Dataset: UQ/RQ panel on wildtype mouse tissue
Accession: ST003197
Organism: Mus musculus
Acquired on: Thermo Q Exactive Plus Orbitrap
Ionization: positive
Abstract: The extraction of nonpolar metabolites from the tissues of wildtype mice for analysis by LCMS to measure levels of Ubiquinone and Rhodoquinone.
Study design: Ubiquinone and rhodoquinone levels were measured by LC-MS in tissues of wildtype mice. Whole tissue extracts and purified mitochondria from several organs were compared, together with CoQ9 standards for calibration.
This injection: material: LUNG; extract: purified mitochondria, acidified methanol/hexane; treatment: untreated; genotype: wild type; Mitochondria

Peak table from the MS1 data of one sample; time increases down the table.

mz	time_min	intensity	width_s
908.703	6.64	2.1e4	2
988.716	6.64	1.8e4	19
680.611	6.65	1.8e4	34
954.838	6.65	1.6e4	20
661.495	6.65	1.5e4	6
978.860	6.65	1.5e4	9
976.835	6.66	2.8e4	15
981.786	6.66	2.2e4	6
751.525	6.66	2.1e4	32
767.539	6.66	1.7e4	8
703.533	6.66	1.4e4	62
880.628	6.67	4.6e4	11
917.729	6.67	4.1e4	11
976.846	6.67	2.9e4	5
949.691	6.67	1.6e4	8
963.692	6.68	1.8e4	13
609.597	6.68	1.6e4	4
819.596	6.68	1.5e4	11
677.477	6.68	1.5e4	11
912.815	6.69	3.8e4	9
885.703	6.70	2.2e4	6
687.413	6.70	1.4e4	9
662.609	6.70	1.4e4	25
861.599	6.70	1.4e4	15
897.743	6.71	5.2e4	20
686.418	6.72	4.0e4	16
933.711	6.72	3.0e4	10
841.686	6.72	2.6e4	11
648.632	6.72	2.0e4	25
746.559	6.72	1.6e4	18
642.602	6.72	1.6e4	10
855.683	6.73	5.4e4	8
936.699	6.73	1.9e4	6
890.826	6.73	1.6e4	7
853.747	6.73	1.5e4	4
631.542	6.74	2.3e4	6
749.551	6.74	1.4e4	6
863.628	6.74	1.4e4	4
813.705	6.75	2.2e4	5
847.764	6.75	1.6e4	4
